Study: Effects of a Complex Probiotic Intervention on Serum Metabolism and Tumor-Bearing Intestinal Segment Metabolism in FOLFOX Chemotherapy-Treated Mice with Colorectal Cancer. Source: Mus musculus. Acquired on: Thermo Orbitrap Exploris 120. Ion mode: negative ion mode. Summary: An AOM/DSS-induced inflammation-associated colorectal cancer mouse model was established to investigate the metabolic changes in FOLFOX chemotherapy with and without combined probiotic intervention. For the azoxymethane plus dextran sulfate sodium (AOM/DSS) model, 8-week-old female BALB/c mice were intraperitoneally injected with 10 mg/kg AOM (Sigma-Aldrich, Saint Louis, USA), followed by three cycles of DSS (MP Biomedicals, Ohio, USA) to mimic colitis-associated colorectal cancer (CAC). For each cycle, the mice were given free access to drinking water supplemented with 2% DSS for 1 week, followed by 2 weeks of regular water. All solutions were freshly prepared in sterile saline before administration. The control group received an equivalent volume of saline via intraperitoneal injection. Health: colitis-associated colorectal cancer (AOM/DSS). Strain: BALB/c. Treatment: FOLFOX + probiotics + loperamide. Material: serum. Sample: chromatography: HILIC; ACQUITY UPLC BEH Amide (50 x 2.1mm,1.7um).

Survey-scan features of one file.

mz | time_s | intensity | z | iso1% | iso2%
582.376 | 110 | 3.8e7 | 1 | 30 | 6
583.334 | 110 | 3.5e6 | 1 | 15 | -
492.344 | 110 | 3.1e6 | 1 | 26 | -
217.002 | 110 | 2.2e6 | - | - | -
580.359 | 111 | 3.6e7 | 1 | 30 | -
190.054 | 111 | 9.4e6 | 1 | 7 | 5
158.082 | 111 | 5.6e6 | 1 | 8 | -
279.232 | 111 | 4.7e6 | - | - | -
1077.653 | 111 | 3.2e6 | 1 | 56 | -
554.301 | 111 | 4.8e7 | 1 | 28 | 27
557.320 | 111 | 6.2e6 | - | - | -
1073.625 | 111 | 3.1e6 | 1 | 51 | 96
273.170 | 111 | 2.0e6 | - | - | -
581.319 | 112 | 1.2e7 | 1 | 27 | -
464.313 | 112 | 1.0e7 | 1 | 23 | 4
580.322 | 112 | 5.6e6 | - | - | -
1097.680 | 112 | 5.1e6 | 1 | 64 | -
578.345 | 113 | 1.5e8 | 1 | 31 | -
530.300 | 113 | 2.3e7 | 1 | 26 | 33
524.277 | 113 | 8.9e6 | 1 | 28 | -
504.308 | 113 | 4.6e6 | 1 | 29 | -
1073.679 | 113 | 4.4e6 | 1 | 56 | -
1049.624 | 113 | 3.5e6 | 1 | 60 | 60
554.344 | 113 | 8.5e7 | 1 | 29 | 6
500.277 | 113 | 1.3e7 | 1 | 28 | -
462.297 | 113 | 6.5e6 | 1 | 24 | -
141.016 | 113 | 3.2e6 | - | - | -
480.308 | 114 | 6.6e6 | - | - | -
610.407 | 114 | 5.7e6 | 1 | 35 | 6
895.567 | 114 | 3.0e6 | 1 | 53 | -
629.320 | 114 | 2.7e6 | 1 | 21 | -
1121.682 | 114 | 2.3e6 | 1 | 61 | -
572.347 | 114 | 2.2e6 | 1 | 30 | 35
626.344 | 115 | 4.1e7 | 1 | 36 | 12
578.300 | 115 | 1.3e7 | 1 | 32 | 30
596.391 | 115 | 1.1e7 | 1 | 29 | 8
436.282 | 115 | 9.7e6 | 1 | 25 | -
608.391 | 115 | 4.9e6 | 1 | 38 | -
281.248 | 115 | 4.6e6 | - | - | -
478.292 | 115 | 3.9e6 | 1 | 29 | -
605.320 | 115 | 3.3e6 | - | - | -
201.112 | 115 | 3.0e6 | - | - | -
602.344 | 115 | 7.8e7 | 1 | 34 | 16
558.332 | 115 | 2.6e7 | 1 | 31 | 36
585.351 | 115 | 7.1e6 | 1 | 34 | -
1125.708 | 115 | 4.8e6 | 1 | 57 | -
476.276 | 115 | 4.2e6 | 1 | 30 | -
584.353 | 115 | 4.1e6 | - | - | -
606.375 | 115 | 3.0e6 | 1 | 30 | -
1149.707 | 115 | 2.1e6 | - | - | -
1081.688 | 115 | 2.1e6 | 1 | 70 | -
582.376 | 116 | 2.1e8 | 1 | 32 | 6
98.394 | 116 | 6.4e7 | - | - | -
909.545 | 116 | 5.9e7 | 1 | 54 | -
899.561 | 116 | 2.7e7 | 1 | 58 | 18
1105.735 | 116 | 7.4e6 | 1 | 53 | 20
98.617 | 116 | 7.0e6 | - | - | -
508.339 | 116 | 5.8e6 | 1 | 29 | -
907.528 | 116 | 3.6e6 | 1 | 49 | -
897.542 | 116 | 2.6e6 | 1 | 51 | -
101.061 | 116 | 2.2e6 | - | - | -
885.547 | 117 | 1.5e9 | 1 | 51 | 16
883.530 | 117 | 8.1e7 | 1 | 48 | -
98.392 | 117 | 1.0e7 | - | - | -
98.171 | 117 | 3.0e6 | - | - | -
580.359 | 117 | 8.4e7 | 1 | 31 | -
871.530 | 117 | 4.3e7 | 1 | 49 | 17
98.506 | 117 | 3.4e7 | - | - | -
881.514 | 117 | 2.3e7 | 1 | 52 | -
514.282 | 117 | 1.9e7 | 1 | 29 | -
857.515 | 118 | 3.0e8 | 1 | 48 | 29
568.360 | 118 | 1.2e7 | 1 | 32 | 6
1101.706 | 118 | 8.7e6 | 1 | 69 | -
95.391 | 118 | 5.6e6 | - | - | -
1077.709 | 118 | 5.5e6 | 1 | 55 | -
578.344 | 119 | 3.5e8 | 1 | 30 | -
1097.674 | 119 | 1.3e7 | 1 | 59 | -
504.307 | 119 | 8.0e6 | 1 | 27 | -
581.319 | 119 | 5.7e6 | 1 | 26 | -
855.499 | 119 | 2.6e6 | 1 | 64 | -
1073.675 | 119 | 3.3e7 | 1 | 56 | 23
524.276 | 119 | 1.8e7 | 1 | 31 | -
875.561 | 119 | 6.9e6 | 1 | 43 | -
1019.605 | 119 | 2.5e6 | 1 | 56 | -
554.344 | 120 | 4.7e8 | 1 | 30 | 6
861.546 | 120 | 3.6e8 | 1 | 48 | 22
500.276 | 120 | 3.0e7 | 1 | 26 | -
1049.676 | 120 | 2.8e7 | 1 | 55 | 17
847.530 | 120 | 1.9e7 | 1 | 46 | 27
297.097 | 120 | 3.5e6 | 1 | 14 | -
95.504 | 120 | 3.3e6 | - | - | -
833.515 | 121 | 2.1e8 | 1 | 48 | -
480.308 | 121 | 3.4e7 | 1 | 25 | 4
530.300 | 121 | 2.0e7 | 1 | 30 | 33
557.319 | 121 | 8.2e6 | 1 | 26 | -
92.725 | 121 | 4.0e6 | - | - | -
995.605 | 121 | 3.2e6 | 1 | 54 | 25
975.636 | 121 | 3.0e6 | 1 | 52 | -
1025.629 | 121 | 2.7e6 | 1 | 65 | 50
92.837 | 121 | 2.3e6 | - | - | -
478.293 | 121 | 2.0e7 | 1 | 26 | -
89.024 | 121 | 1.2e7 | - | - | -
552.329 | 121 | 9.4e6 | 1 | 30 | -
540.328 | 121 | 6.4e6 | 1 | 30 | 10
283.263 | 121 | 3.8e6 | - | - | -
807.500 | 121 | 3.7e6 | 1 | 47 | -
494.359 | 121 | 2.7e6 | 1 | 31 | -
973.620 | 121 | 2.5e6 | - | - | -
566.381 | 121 | 2.3e6 | - | - | -
971.606 | 122 | 3.4e6 | 1 | 52 | -
476.277 | 123 | 5.8e7 | 1 | 25 | -
584.355 | 123 | 1.5e7 | 1 | 31 | -
540.365 | 123 | 4.5e6 | 1 | 27 | -
526.313 | 123 | 2.5e6 | 1 | 29 | -
452.277 | 123 | 3.4e7 | 1 | 22 | 4
608.355 | 123 | 5.1e6 | 1 | 34 | -
466.328 | 123 | 4.8e6 | 1 | 26 | -
570.375 | 123 | 4.0e6 | 1 | 26 | -
89.019 | 124 | 5.4e6 | - | - | -
217.011 | 124 | 2.3e6 | 1 | 8 | 7
612.386 | 124 | 2.3e6 | 1 | 29 | 8
201.037 | 125 | 4.8e6 | 1 | 8 | -
221.011 | 125 | 4.9e6 | 1 | 6 | 3
89.024 | 126 | 1.2e9 | 1 | 3 | 1
187.041 | 126 | 1.9e8 | 1 | 6 | 1
186.045 | 126 | 4.4e7 | 1 | 3 | 26
293.032 | 126 | 4.3e6 | 1 | 9 | -
197.807 | 126 | 3.6e6 | - | - | -
87.008 | 126 | 3.4e6 | - | - | -
195.810 | 126 | 2.7e6 | - | - | -
307.033 | 126 | 2.5e6 | 1 | 9 | -
438.297 | 126 | 2.2e6 | - | - | -
417.118 | 127 | 2.4e6 | 1 | 23 | -
648.350 | 127 | 2.2e6 | 1 | 38 | -
283.081 | 129 | 8.9e6 | 1 | 15 | -
598.370 | 129 | 2.6e6 | 1 | 38 | 7
103.040 | 131 | 2.3e7 | - | - | -
201.057 | 131 | 7.7e6 | 1 | 8 | 2
407.279 | 132 | 2.3e6 | 1 | 25 | 4
90.027 | 135 | 3.1e6 | - | - | -
103.040 | 136 | 1.3e7 | 1 | 4 | -
201.057 | 136 | 1.2e7 | 1 | 8 | 1
200.060 | 136 | 3.1e6 | 1 | 6 | 31
243.061 | 137 | 5.4e6 | 1 | 10 | 1
146.965 | 139 | 2.7e6 | - | - | -
619.287 | 148 | 1.9e7 | 1 | 32 | 6
595.287 | 150 | 5.4e6 | 1 | 31 | -
643.287 | 151 | 2.4e6 | 1 | 37 | 18
619.287 | 152 | 5.4e7 | 1 | 32 | 8
89.024 | 152 | 1.5e7 | - | - | -
98.024 | 152 | 3.9e6 | 1 | 5 | -
141.016 | 152 | 2.3e6 | - | - | -
599.318 | 153 | 7.0e6 | 1 | 29 | -
183.015 | 153 | 6.9e6 | 1 | 6 | 1
597.302 | 153 | 4.2e6 | 1 | 31 | -
595.287 | 155 | 1.4e7 | 1 | 30 | -
146.965 | 155 | 3.5e6 | - | - | -
164.071 | 155 | 1.5e7 | 1 | 10 | -
160.061 | 157 | 2.4e6 | 1 | 6 | -
130.087 | 158 | 3.0e7 | 1 | 0 | -
203.082 | 158 | 9.2e6 | 1 | 12 | -
133.106 | 158 | 8.4e6 | 1 | 6 | -
222.134 | 158 | 7.0e6 | 1 | 10 | 1
344.134 | 158 | 4.7e6 | 1 | 17 | 3
119.034 | 158 | 2.7e6 | 1 | 4 | -
131.090 | 158 | 2.1e6 | 1 | 6 | -
367.104 | 158 | 3.9e6 | 1 | 14 | 3
152.995 | 158 | 3.9e6 | 1 | 3 | -
189.066 | 159 | 3.6e6 | 1 | 11 | -
218.103 | 160 | 1.1e7 | 1 | 9 | -
141.016 | 160 | 2.1e6 | - | - | -
146.965 | 164 | 2.8e6 | - | - | -
369.120 | 166 | 2.8e6 | 1 | 14 | -
182.031 | 168 | 2.3e7 | 1 | 5 | 1
139.026 | 168 | 2.8e6 | 1 | 5 | -
141.016 | 168 | 2.4e6 | - | - | -
215.032 | 168 | 4.8e7 | 1 | 6 | 34
242.051 | 168 | 3.5e7 | 1 | 7 | 2
101.024 | 168 | 1.0e7 | - | - | -
119.034 | 168 | 7.8e6 | - | - | -
143.034 | 168 | 5.3e6 | - | - | -
269.087 | 168 | 4.7e6 | 1 | 11 | 3
217.002 | 168 | 3.6e6 | - | - | -
149.045 | 168 | 2.8e6 | - | - | -
344.134 | 168 | 2.1e6 | 1 | 16 | -
113.024 | 169 | 1.1e7 | 1 | 6 | -
71.014 | 169 | 6.4e6 | - | - | -
144.030 | 169 | 4.7e6 | 1 | 6 | -
126.019 | 169 | 3.8e6 | 1 | 5 | -
328.106 | 170 | 1.7e7 | 1 | 12 | 4
547.167 | 170 | 4.5e6 | 1 | 21 | 5
141.016 | 170 | 2.4e6 | - | - | -
367.104 | 170 | 4.2e7 | 1 | 14 | -
89.024 | 170 | 2.0e7 | - | - | -
366.108 | 170 | 1.1e7 | - | - | -
148.043 | 170 | 6.9e6 | - | - | -
124.007 | 173 | 2.1e8 | 1 | 0 | 5
249.021 | 173 | 2.2e7 | 1 | 4 | 10
499.049 | 173 | 7.9e6 | 1 | 13 | 19
874.092 | 173 | 4.9e6 | 1 | 36 | 34
749.077 | 173 | 4.9e6 | 1 | 20 | 29
624.064 | 173 | 4.6e6 | 1 | 16 | 24
999.105 | 173 | 2.5e6 | 1 | 50 | 44
125.010 | 174 | 4.7e6 | 1 | 2 | 5
179.055 | 175 | 5.1e7 | 1 | 7 | -
89.024 | 175 | 2.7e7 | 1 | 3 | 1
304.070 | 175 | 1.8e7 | 1 | 10 | 4
113.024 | 175 | 1.4e7 | - | - | -
101.024 | 175 | 1.3e7 | 1 | 5 | -
161.045 | 175 | 1.1e7 | 1 | 6 | 1
119.034 | 175 | 9.0e6 | 1 | 5 | -
71.014 | 175 | 8.6e6 | 1 | 4 | -
143.034 | 175 | 7.2e6 | 1 | 6 | -
239.076 | 175 | 7.1e6 | 1 | 8 | 2
131.034 | 175 | 3.0e6 | 1 | 5 | -
347.083 | 176 | 7.5e6 | 2 | 38 | -
146.045 | 176 | 6.6e6 | - | - | -
182.031 | 176 | 4.9e6 | 1 | 4 | -
547.167 | 176 | 3.9e6 | 1 | 21 | -
271.003 | 176 | 3.2e6 | 1 | 3 | 10
128.035 | 178 | 3.5e7 | 1 | 6 | 1
308.098 | 178 | 1.5e7 | 1 | 12 | 2
116.071 | 178 | 2.2e7 | 1 | 6 | -
146.965 | 178 | 2.2e6 | - | - | -
269.087 | 181 | 6.0e6 | 1 | 10 | -
296.134 | 181 | 4.9e6 | 1 | 13 | -
214.048 | 182 | 7.9e6 | 1 | 8 | 7
141.016 | 182 | 2.8e6 | 1 | 5 | -
253.092 | 182 | 2.7e6 | 1 | 10 | -
156.990 | 183 | 1.0e8 | 1 | 5 | 7
352.944 | 183 | 1.0e7 | 1 | 9 | 22
212.032 | 183 | 1.0e7 | 1 | 7 | 7
450.920 | 183 | 9.7e6 | 1 | 11 | 28
548.897 | 183 | 4.2e6 | 1 | 14 | 36
254.967 | 183 | 4.0e6 | 1 | 7 | 14
408.910 | 183 | 2.1e6 | 1 | 9 | 24
114.056 | 183 | 1.0e7 | 1 | 5 | -
141.016 | 197 | 1.8e8 | 1 | 16 | -
89.024 | 198 | 3.4e6 | - | - | -
70.337 | 199 | 1.0e7 | - | - | -
780.500 | 199 | 4.1e6 | - | - | -
985.506 | 199 | 3.9e6 | 2 | 155 | -
1190.013 | 199 | 2.5e6 | 2 | 96 | -
387.025 | 200 | 4.4e8 | 1 | 12 | 2
469.028 | 200 | 3.7e8 | 1 | 14 | 3
551.031 | 200 | 3.0e8 | 1 | 16 | 4
305.022 | 200 | 2.6e8 | 1 | 9 | 2
633.033 | 200 | 2.2e8 | 1 | 18 | 5
715.036 | 200 | 1.6e8 | 1 | 20 | 6
223.019 | 200 | 1.1e8 | 1 | 7 | 1
797.038 | 200 | 7.2e7 | 1 | 22 | 6
879.041 | 200 | 4.7e7 | 1 | 24 | 6
820.999 | 200 | 3.1e7 | 1 | 20 | 5
961.043 | 200 | 2.9e7 | 1 | 30 | 6
903.002 | 200 | 2.8e7 | 1 | 22 | 5
985.004 | 200 | 2.3e7 | 1 | 26 | 6
1043.046 | 200 | 1.7e7 | 1 | 32 | 8
1067.007 | 200 | 1.7e7 | 1 | 27 | 8
891.021 | 200 | 1.6e7 | 1 | 22 | -
850.020 | 200 | 1.5e7 | 2 | 51 | -
809.019 | 200 | 1.4e7 | 1 | 17 | -
932.023 | 200 | 1.4e7 | 2 | 57 | -
768.017 | 200 | 1.3e7 | 1 | 17 | -
973.024 | 200 | 1.2e7 | 1 | 24 | -
1014.025 | 200 | 1.2e7 | 1 | 29 | -
920.042 | 200 | 1.2e7 | 2 | 57 | -
1055.027 | 200 | 1.1e7 | 1 | 26 | -
1002.046 | 200 | 1.1e7 | 2 | 65 | -
727.016 | 200 | 1.0e7 | 1 | 18 | -
838.039 | 200 | 1.0e7 | 2 | 54 | -
1125.050 | 200 | 1.0e7 | 1 | 36 | 9
1084.049 | 200 | 8.4e6 | 1 | 29 | -
862.000 | 200 | 8.3e6 | 1 | 25 | -
1096.029 | 200 | 7.6e6 | 1 | 33 | 7
1137.030 | 200 | 7.1e6 | 1 | 36 | -
973.525 | 200 | 7.0e6 | 1 | 14 | -
809.521 | 200 | 6.9e6 | - | - | -
79.449 | 200 | 6.8e6 | - | - | -
961.546 | 200 | 6.7e6 | 2 | 128 | -
1014.527 | 200 | 6.6e6 | 1 | 19 | -
891.523 | 200 | 6.2e6 | 2 | 55 | -
686.015 | 200 | 5.9e6 | 2 | 48 | -
879.543 | 200 | 5.9e6 | 1 | 19 | -
1043.549 | 200 | 5.5e6 | 2 | 97 | -
1178.033 | 200 | 5.2e6 | 1 | 36 | 19
1096.531 | 200 | 4.7e6 | 1 | 24 | -
727.518 | 200 | 4.4e6 | - | - | -
1067.509 | 200 | 4.4e6 | 2 | 105 | -
1137.532 | 200 | 4.3e6 | 1 | 20 | -
1166.052 | 200 | 4.1e6 | 1 | 32 | -
797.540 | 200 | 4.1e6 | - | - | -
862.502 | 200 | 3.9e6 | 2 | 53 | -
756.037 | 200 | 3.7e6 | 2 | 56 | -
1084.551 | 200 | 3.7e6 | 2 | 65 | -
1125.552 | 200 | 3.6e6 | 2 | 99 | -
1149.511 | 200 | 3.4e6 | 2 | 92 | -
1178.534 | 200 | 2.9e6 | - | - | -
88.560 | 200 | 2.7e6 | - | - | -
1166.555 | 200 | 2.4e6 | - | - | -
645.013 | 200 | 2.2e6 | 2 | 51 | -
141.016 | 200 | 6.5e8 | - | - | -
738.996 | 200 | 3.3e7 | 1 | 18 | 5
1149.010 | 200 | 1.1e7 | 1 | 28 | 9
779.998 | 200 | 9.6e6 | 1 | 19 | -
1026.006 | 200 | 7.8e6 | 1 | 24 | -
944.003 | 200 | 7.7e6 | 2 | 57 | -
1108.009 | 200 | 6.2e6 | 2 | 71 | -
1055.529 | 200 | 5.8e6 | 1 | 22 | -
143.020 | 200 | 5.6e6 | - | - | -
768.519 | 200 | 5.0e6 | - | - | -
1026.507 | 200 | 4.6e6 | 1 | 15 | -
698.497 | 200 | 4.1e6 | 1 | 13 | -
903.504 | 200 | 3.9e6 | 2 | 158 | -
955.984 | 200 | 3.7e6 | 2 | 63 | -
697.995 | 201 | 1.2e7 | 1 | 14 | -
914.983 | 201 | 4.6e6 | 1 | 23 | -
821.501 | 201 | 4.3e6 | 2 | 143 | -
739.498 | 201 | 3.9e6 | - | - | -
996.985 | 201 | 3.8e6 | 1 | 21 | -
1090.969 | 201 | 3.5e6 | - | - | -
1037.986 | 201 | 3.4e6 | - | - | -
1078.986 | 201 | 3.1e6 | 1 | 36 | -
1119.989 | 201 | 2.9e6 | 1 | 33 | 14
1160.987 | 201 | 2.2e6 | - | - | -
915.484 | 201 | 2.2e6 | - | - | -
997.487 | 201 | 2.1e6 | - | - | -
656.994 | 201 | 3.7e7 | 1 | 15 | 4
574.991 | 201 | 2.5e7 | 1 | 14 | 4
427.017 | 201 | 1.7e7 | 1 | 11 | -
509.020 | 201 | 1.6e7 | 1 | 17 | -
615.993 | 201 | 8.9e6 | 1 | 11 | -
750.977 | 201 | 7.5e6 | 1 | 18 | -
591.023 | 201 | 6.8e6 | 1 | 17 | -
791.979 | 201 | 5.9e6 | 2 | 49 | -
1008.965 | 201 | 5.8e6 | 1 | 30 | -
832.980 | 201 | 5.6e6 | 1 | 23 | -
873.981 | 201 | 4.5e6 | 1 | 25 | -
657.496 | 201 | 3.8e6 | - | - | -
967.963 | 201 | 3.4e6 | - | - | -
616.494 | 201 | 3.0e6 | - | - | -
751.479 | 201 | 2.7e6 | 2 | 51 | -
1049.966 | 201 | 2.5e6 | 1 | 28 | -
833.482 | 201 | 2.4e6 | 2 | 53 | -
874.483 | 201 | 2.3e6 | - | - | -
1172.970 | 201 | 2.2e6 | 1 | 29 | -
492.989 | 202 | 1.4e7 | 1 | 12 | 5
410.986 | 202 | 8.6e6 | 1 | 12 | -
926.963 | 202 | 6.7e6 | 1 | 23 | 7
709.976 | 202 | 6.5e6 | 1 | 15 | -
668.974 | 202 | 5.5e6 | 1 | 14 | -
844.960 | 202 | 5.1e6 | 1 | 20 | -
696.986 | 202 | 3.4e6 | - | - | -
778.989 | 202 | 3.2e6 | - | - | -
803.959 | 202 | 3.1e6 | - | - | -
680.955 | 202 | 3.1e6 | - | - | -
885.962 | 202 | 2.8e6 | 2 | 55 | -
860.992 | 202 | 2.2e6 | - | - | -
345.014 | 203 | 1.4e7 | 1 | 11 | 2
181.009 | 203 | 8.1e6 | 1 | 4 | -
99.006 | 203 | 5.6e6 | - | - | -
263.011 | 203 | 4.9e6 | - | - | -
762.957 | 203 | 4.1e6 | 1 | 15 | -
627.973 | 203 | 3.5e6 | 2 | 40 | -
662.059 | 203 | 3.3e6 | - | - | -
586.972 | 203 | 2.3e6 | - | - | -
721.956 | 203 | 2.1e6 | 1 | 16 | -
170.043 | 203 | 1.5e7 | 1 | 5 | -
416.051 | 203 | 7.8e6 | 1 | 12 | -
498.054 | 203 | 5.1e6 | 1 | 16 | -
334.048 | 203 | 5.0e6 | - | - | -
580.057 | 203 | 3.9e6 | - | - | -
614.984 | 203 | 3.1e6 | - | - | -
252.045 | 203 | 2.4e6 | - | - | -
143.991 | 203 | 2.1e6 | - | - | -
88.040 | 205 | 8.8e6 | 1 | 3 | -
212.064 | 205 | 5.7e6 | - | - | -
376.070 | 205 | 3.1e6 | 1 | 9 | -
458.073 | 205 | 2.9e6 | - | - | -
130.062 | 205 | 2.0e6 | - | - | -
89.024 | 205 | 3.3e6 | - | - | -
328.983 | 206 | 2.7e6 | 1 | 7 | -
246.980 | 206 | 2.2e6 | 1 | 6 | -
165.019 | 213 | 5.2e6 | 1 | 9 | 1
146.965 | 216 | 5.3e6 | - | - | -
230.039 | 223 | 3.0e6 | 1 | 5 | -
141.016 | 224 | 5.0e6 | - | - | -
145.061 | 225 | 2.0e7 | 1 | 6 | 1
239.076 | 225 | 7.6e6 | 1 | 8 | 2
179.055 | 225 | 6.2e6 | 1 | 7 | 1
325.124 | 225 | 3.8e6 | 1 | 12 | 2
118.050 | 225 | 2.9e6 | 1 | 5 | -
316.116 | 225 | 4.0e7 | 1 | 11 | 2
242.079 | 225 | 3.6e7 | 1 | 7 | 1
104.035 | 225 | 3.0e6 | 1 | 3 | -
573.218 | 225 | 2.6e6 | 1 | 19 | -
89.024 | 225 | 2.5e6 | 1 | 3 | -
117.019 | 226 | 3.5e7 | - | - | -
121.044 | 226 | 5.0e6 | 1 | 5 | -
146.966 | 228 | 3.6e6 | - | - | -
133.014 | 246 | 3.6e6 | - | - | -
